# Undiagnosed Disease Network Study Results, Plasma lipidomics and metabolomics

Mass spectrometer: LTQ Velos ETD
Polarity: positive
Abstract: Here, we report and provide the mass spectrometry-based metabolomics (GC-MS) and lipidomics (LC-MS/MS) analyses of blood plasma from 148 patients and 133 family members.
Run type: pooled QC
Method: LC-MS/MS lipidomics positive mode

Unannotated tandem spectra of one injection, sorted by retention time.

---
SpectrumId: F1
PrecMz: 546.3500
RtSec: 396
peak_mz: [184.0988,185.0815,186.0818,485.3188,486.3036,526.4008,527.4439,528.3790,529.3770,546.3576]
abundance: [1.00,0.34,0.13,0.03,0.02,0.03,0.76,0.76,0.91,0.03]

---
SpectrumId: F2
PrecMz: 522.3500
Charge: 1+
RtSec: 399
peak_mz: [104.1073,184.0742,185.0778,186.0786,504.3369]
abundance: [0.04,1.00,0.39,0.28,0.03]

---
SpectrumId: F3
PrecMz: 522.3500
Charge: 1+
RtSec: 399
peak_mz: [184.0894,185.0669,186.0535,502.3901,503.4489,504.3821]
abundance: [0.87,0.35,0.23,0.05,0.27,1.00]

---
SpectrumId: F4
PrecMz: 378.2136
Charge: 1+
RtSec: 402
peak_mz: [99.0648,101.1228,111.1240,113.1043,115.1342,157.1669,248.1916,343.2253,360.3206,361.2733]
abundance: [0.45,0.21,0.21,0.31,0.25,0.32,0.31,0.19,1.00,0.65]

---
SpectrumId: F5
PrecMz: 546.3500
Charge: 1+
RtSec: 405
peak_mz: [104.1073,105.1105,184.0742,185.0779,186.0786,527.3353,528.3385,546.3477]
abundance: [0.39,0.11,1.00,0.31,0.16,0.05,0.08,0.15]

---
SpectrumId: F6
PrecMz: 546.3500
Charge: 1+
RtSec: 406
peak_mz: [184.0422,185.0477,186.0523,526.6469,527.3721,528.3099,529.3162]
abundance: [0.29,0.09,0.03,0.05,1.00,0.58,0.15]

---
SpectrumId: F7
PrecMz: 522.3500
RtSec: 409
peak_mz: [104.1073,105.1105,184.0741,185.0778,186.0785,503.3347,504.3376,522.3477]
abundance: [0.45,0.14,1.00,0.37,0.23,0.06,0.15,0.56]

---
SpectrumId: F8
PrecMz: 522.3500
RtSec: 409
peak_mz: [184.1085,185.0852,186.0963,502.5923,503.4356,504.3739]
abundance: [0.30,0.10,0.03,0.03,1.00,0.60]

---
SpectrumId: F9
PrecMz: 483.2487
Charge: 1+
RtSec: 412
peak_mz: [104.1072,146.9824,184.0740,185.0777,299.2594,337.2751,439.2241,464.3152,465.3188,483.2503]
abundance: [0.40,0.23,1.00,0.04,0.02,0.13,0.03,0.12,0.02,0.99]

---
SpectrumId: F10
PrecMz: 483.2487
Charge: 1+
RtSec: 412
peak_mz: [104.0981,146.9912,184.0967,185.0787,337.3158,359.2589,464.3940,465.3723]
abundance: [0.12,0.05,0.34,0.02,0.03,0.05,1.00,0.39]

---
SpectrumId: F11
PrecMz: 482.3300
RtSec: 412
peak_mz: [104.0901,184.0692,464.3418,465.3607]
abundance: [0.11,0.27,1.00,0.02]

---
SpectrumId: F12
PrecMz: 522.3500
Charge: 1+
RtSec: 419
peak_mz: [104.1072,105.1104,184.0740,185.0776,186.0784,461.2053,504.3368,522.3477]
abundance: [0.43,0.12,1.00,0.41,0.28,0.05,0.11,0.23]

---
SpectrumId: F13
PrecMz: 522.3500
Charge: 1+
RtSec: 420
peak_mz: [184.0660,185.1279,186.1090,461.2237,502.3882,503.4530,504.3974,505.0774]
abundance: [0.18,0.07,0.05,0.03,0.04,0.20,1.00,0.03]

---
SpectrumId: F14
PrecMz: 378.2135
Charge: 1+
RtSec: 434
peak_mz: [97.1163,99.0208,113.0813,115.1342,123.1197,141.0161,157.0935,318.1589,360.2907,361.1770]
abundance: [0.31,0.44,0.27,0.40,0.27,0.25,0.35,0.22,1.00,0.86]

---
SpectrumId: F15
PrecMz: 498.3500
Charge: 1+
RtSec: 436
peak_mz: [125.0107,184.0720,185.0425,186.0187,478.4110,479.3870,480.3374,498.3542]
abundance: [0.02,1.00,0.39,0.15,0.03,0.88,0.74,0.03]

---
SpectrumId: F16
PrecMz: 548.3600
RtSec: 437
peak_mz: [104.1073,105.1104,184.0741,185.0778,186.0782,529.3577,530.3533,548.3633]
abundance: [0.42,0.14,1.00,0.36,0.22,0.04,0.14,0.48]

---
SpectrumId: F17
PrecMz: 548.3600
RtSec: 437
peak_mz: [184.0514,185.0583,529.4016,530.3660]
abundance: [0.27,0.08,1.00,0.40]

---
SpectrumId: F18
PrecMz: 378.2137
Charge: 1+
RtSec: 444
peak_mz: [99.0376,112.9788,115.1068,123.0744,157.0680,195.1989,343.2219,359.2538,360.2560,361.1430]
abundance: [0.45,0.29,0.28,0.21,0.39,0.22,0.29,0.22,1.00,0.65]

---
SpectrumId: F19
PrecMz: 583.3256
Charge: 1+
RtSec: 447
peak_mz: [123.0421,155.0108,184.0740,185.0779,186.0789,195.0994,209.0789,223.0942,237.1117,267.1205]
abundance: [0.14,0.13,1.00,0.31,0.15,0.07,0.08,0.08,0.08,0.08]

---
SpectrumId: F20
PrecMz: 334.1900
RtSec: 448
peak_mz: [101.1364,115.0538,157.1420,169.1125,171.1302,215.1623,274.0283,299.2874,316.2874,317.1589]
abundance: [0.31,0.17,0.22,0.18,0.20,0.28,0.17,0.20,0.64,1.00]

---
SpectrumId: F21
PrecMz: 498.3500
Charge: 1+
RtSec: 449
peak_mz: [104.1072,105.1104,184.0741,185.0777,186.0784,314.2780,479.3344,480.3370,498.3478]
abundance: [0.37,0.11,1.00,0.35,0.17,0.02,0.06,0.07,0.16]

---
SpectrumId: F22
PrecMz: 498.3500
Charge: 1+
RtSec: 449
peak_mz: [184.1358,185.0786,479.3958,480.2455]
abundance: [0.26,0.08,1.00,0.20]

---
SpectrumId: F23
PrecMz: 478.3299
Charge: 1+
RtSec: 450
peak_mz: [419.5464]
abundance: [1.00]

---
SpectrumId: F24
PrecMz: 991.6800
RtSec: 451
peak_mz: [478.3480,479.3768,480.3686,496.4310,497.3615,498.3386,511.3802,599.4904,600.4757,601.4662]
abundance: [0.14,0.16,0.06,0.84,1.00,0.37,0.07,0.23,0.35,0.16]

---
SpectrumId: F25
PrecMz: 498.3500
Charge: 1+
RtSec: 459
peak_mz: [104.1049,105.1041,184.0875,185.0623,186.0827,478.3633,479.4025,480.3227]
abundance: [0.08,0.04,0.32,0.12,0.04,0.03,1.00,0.58]

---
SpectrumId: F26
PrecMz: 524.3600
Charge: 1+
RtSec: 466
peak_mz: [104.1072,105.1105,184.0741,185.0777,186.0784,341.2977,506.3528,524.3643]
abundance: [0.41,0.13,1.00,0.36,0.23,0.02,0.11,0.19]

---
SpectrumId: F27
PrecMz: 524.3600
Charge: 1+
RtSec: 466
peak_mz: [184.0692,185.0944,186.0730,504.4400,505.4366,506.4079]
abundance: [0.26,0.10,0.06,0.03,0.46,1.00]

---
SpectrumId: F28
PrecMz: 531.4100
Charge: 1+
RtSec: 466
peak_mz: [104.1073,105.1106,184.0742,185.0779,186.0787,348.3398,512.3952,513.3979,531.4074]
abundance: [0.42,0.14,1.00,0.35,0.24,0.03,0.03,0.12,0.27]

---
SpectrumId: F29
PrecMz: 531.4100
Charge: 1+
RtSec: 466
peak_mz: [184.0657,185.0862,186.1355,511.5130,512.4927,513.4547]
abundance: [0.34,0.12,0.04,0.04,1.00,0.89]

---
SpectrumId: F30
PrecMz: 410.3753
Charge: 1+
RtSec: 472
peak_mz: [91.9151,109.1013,123.0798,130.0872,176.9245,335.3016,350.3073,359.7118,379.2183,382.1398]
abundance: [0.38,0.53,0.35,0.56,0.34,0.53,1.00,0.38,0.35,0.33]

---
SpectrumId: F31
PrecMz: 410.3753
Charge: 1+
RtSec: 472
peak_mz: [349.3061,350.2270,351.3625,352.3362,364.3264,368.4120,374.3542,391.3019,392.3087,393.2407]
abundance: [0.08,0.28,0.06,1.00,0.09,0.07,0.10,0.21,0.65,0.42]

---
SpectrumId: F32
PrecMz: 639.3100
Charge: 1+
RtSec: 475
peak_mz: [338.0281,393.0879,394.0912,395.0933,525.1829,526.1859,527.1884,582.2485,583.2515,639.3140]
abundance: [0.03,0.05,0.08,0.06,0.03,0.16,0.29,0.27,1.00,0.14]

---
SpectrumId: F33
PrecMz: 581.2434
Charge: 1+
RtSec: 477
peak_mz: [147.1176,189.1647,239.0481,295.1107,337.0253,393.0883,469.1203,525.1830,526.1866,581.2454]
abundance: [0.05,0.02,0.05,0.03,0.28,0.44,0.18,0.83,0.03,1.00]

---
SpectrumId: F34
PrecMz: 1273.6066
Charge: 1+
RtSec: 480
peak_mz: [119.8505,135.0859,198.7711,393.0876,439.9941,525.1868,581.2449,584.2314,637.3107,830.3494]
abundance: [0.05,0.05,0.05,0.11,0.05,0.19,1.00,0.06,0.30,0.04]

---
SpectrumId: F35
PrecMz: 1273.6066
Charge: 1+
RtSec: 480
peak_mz: [525.2322,581.3068,637.3724]
abundance: [0.12,0.37,1.00]

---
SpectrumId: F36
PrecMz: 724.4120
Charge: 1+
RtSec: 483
peak_mz: [581.3990,594.3459,617.8884,637.4058,638.4602,664.4799,665.4309,705.7335,706.6832,707.5798]
abundance: [0.21,0.28,0.21,0.39,0.42,0.32,0.21,0.39,1.00,0.77]

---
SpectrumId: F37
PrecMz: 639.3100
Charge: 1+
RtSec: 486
peak_mz: [337.0247,393.0877,394.0914,395.0937,471.1242,526.1857,527.1887,582.2484,583.2516,639.3134]
abundance: [0.02,0.04,0.08,0.07,0.03,0.13,0.28,0.24,1.00,0.14]

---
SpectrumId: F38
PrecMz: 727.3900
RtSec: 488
peak_mz: [369.1837,557.2107,613.2711,614.2741,669.3335,670.3388,727.3865]
abundance: [0.08,0.03,0.35,0.06,1.00,0.21,0.38]

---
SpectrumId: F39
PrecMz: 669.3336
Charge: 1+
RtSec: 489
peak_mz: [181.0273,283.1114,313.1220,369.1847,370.1884,557.2102,558.2128,613.2733,614.2764,669.3358]
abundance: [0.26,0.14,0.35,1.00,0.16,0.50,0.11,0.72,0.19,0.28]

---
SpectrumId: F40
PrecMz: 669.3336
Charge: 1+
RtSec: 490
peak_mz: [369.4423,557.3408,613.4212]
abundance: [0.14,0.14,1.00]

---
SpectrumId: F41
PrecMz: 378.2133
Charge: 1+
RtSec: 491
peak_mz: [101.0911,113.0789,115.0847,157.1208,195.2302,248.1028,318.1900,343.2349,360.3450,361.2314]
abundance: [0.33,0.35,0.40,0.50,0.27,0.54,0.41,0.30,0.91,1.00]

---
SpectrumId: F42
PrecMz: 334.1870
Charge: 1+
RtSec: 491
peak_mz: [97.0725,101.1284,109.0807,113.0806,115.0868,169.0458,171.1530,299.0523,316.1436,317.2298]
abundance: [0.24,0.35,0.18,0.18,0.21,0.27,0.21,0.31,0.61,1.00]

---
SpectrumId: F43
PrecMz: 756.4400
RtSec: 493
peak_mz: [133.0864,177.1136,184.0739,369.1841,557.2092,613.2714,614.2620,669.3340,670.3394,756.4378]
abundance: [0.09,0.03,0.06,0.13,0.06,0.50,0.03,1.00,0.07,0.14]

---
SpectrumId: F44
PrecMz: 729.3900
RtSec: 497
peak_mz: [599.3939,669.4714,670.3990,671.3616,711.4340]
abundance: [0.02,0.09,0.63,1.00,0.02]

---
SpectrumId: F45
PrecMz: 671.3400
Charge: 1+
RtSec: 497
peak_mz: [181.0267,314.1247,369.1839,370.1875,371.1901,558.2119,559.2141,614.2744,615.2778,671.3386]
abundance: [0.33,0.30,0.69,1.00,0.43,0.53,0.42,0.86,0.78,0.41]

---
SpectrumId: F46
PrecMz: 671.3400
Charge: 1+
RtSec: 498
peak_mz: [369.2198,370.2175,371.2253,558.2942,559.3569,613.6309,614.4370,615.2986]
abundance: [0.05,0.06,0.02,0.06,0.04,0.19,1.00,0.60]

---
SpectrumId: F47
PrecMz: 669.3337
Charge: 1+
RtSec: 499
peak_mz: [181.0267,189.0319,245.0947,283.1104,313.1211,369.1838,501.1455,557.2087,613.2715,669.3339]
abundance: [0.21,0.04,0.08,0.12,0.31,1.00,0.04,0.54,0.82,0.35]

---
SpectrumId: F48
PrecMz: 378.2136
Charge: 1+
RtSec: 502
peak_mz: [97.0651,99.0440,101.0601,115.0754,123.0808,141.0911,238.1424,318.2126,319.1956,337.2064]
abundance: [0.05,0.09,0.03,0.07,0.03,0.04,0.08,0.05,1.00,0.08]

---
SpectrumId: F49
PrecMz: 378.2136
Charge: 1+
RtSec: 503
peak_mz: [99.0732,115.0962,123.1084,157.0183,195.0739,248.1984,319.1824,343.2265,360.2514,361.1816]
abundance: [0.12,0.07,0.06,0.12,0.05,0.06,1.00,0.09,0.24,0.21]

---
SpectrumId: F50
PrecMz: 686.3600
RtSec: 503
peak_mz: [184.0763,571.4288,626.3983,627.4642,628.5260,650.1843,651.3698,667.6522,668.6157,669.4846]
abundance: [0.04,0.04,0.09,0.09,0.05,0.05,0.13,0.06,0.20,1.00]

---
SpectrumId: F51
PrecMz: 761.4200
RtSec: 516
peak_mz: [631.4443,701.6145,702.4618,703.3921,704.1041,743.5202,744.5746]
abundance: [0.02,0.12,0.64,1.00,0.03,0.13,0.05]

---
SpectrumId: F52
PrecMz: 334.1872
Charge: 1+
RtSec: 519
peak_mz: [97.0703,99.0792,115.1473,157.0633,169.1622,171.1994,215.1624,299.2140,316.2608,317.1581]
abundance: [0.25,0.16,0.24,0.15,0.17,0.18,0.16,0.25,0.53,1.00]

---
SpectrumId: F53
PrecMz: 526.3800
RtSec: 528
peak_mz: [124.9866,184.0882,185.0524,186.0638,283.3369,507.4512,508.4102,509.3886]
abundance: [0.02,0.98,0.36,0.20,0.02,0.44,1.00,0.13]

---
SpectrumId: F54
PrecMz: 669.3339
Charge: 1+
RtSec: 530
peak_mz: [181.0268,245.0948,283.1107,313.1213,369.1840,383.1997,501.1459,557.2091,613.2719,669.3342]
abundance: [0.19,0.08,0.12,0.31,1.00,0.04,0.04,0.55,0.92,0.41]

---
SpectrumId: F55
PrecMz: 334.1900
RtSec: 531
peak_mz: [97.1057,113.0591,115.1310,157.0960,169.1882,171.1756,215.2753,299.1981,316.2338,317.1941]
abundance: [0.26,0.21,0.18,0.19,0.21,0.21,0.20,0.22,0.58,1.00]

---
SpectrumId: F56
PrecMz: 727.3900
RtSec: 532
peak_mz: [425.2687,483.2805,539.1785,597.2167,639.3651,666.8261,667.5231,669.5135,691.4586,709.5434]
abundance: [0.35,0.28,0.35,0.80,0.43,0.34,0.50,1.00,0.32,0.85]

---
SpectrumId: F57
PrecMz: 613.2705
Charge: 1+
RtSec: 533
peak_mz: [181.0268,189.0319,227.0479,245.0947,283.1106,313.1211,369.1839,501.1456,557.2087,613.2714]
abundance: [0.07,0.05,0.06,0.09,0.13,1.00,0.29,0.08,0.84,0.39]

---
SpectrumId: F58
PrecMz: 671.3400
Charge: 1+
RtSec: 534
peak_mz: [313.1212,314.1249,369.1838,370.1877,371.1902,558.2118,559.2144,614.2743,615.2778,671.3340]
abundance: [0.24,0.24,0.61,0.89,0.48,0.49,0.46,0.81,1.00,0.51]

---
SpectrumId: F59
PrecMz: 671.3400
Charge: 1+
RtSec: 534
peak_mz: [369.2181,370.2301,558.2682,559.2678,593.3635,613.6420,614.4342,615.2878,639.3492,653.4098]
abundance: [0.04,0.06,0.06,0.03,0.05,0.19,1.00,0.58,0.03,0.04]

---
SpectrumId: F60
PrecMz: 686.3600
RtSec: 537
peak_mz: [431.0739,459.3873,595.6122,596.5604,625.4498,626.3655,651.3882,667.5943,668.6843,669.5151]
abundance: [0.04,0.04,0.04,0.06,0.03,0.03,0.08,0.03,0.11,1.00]
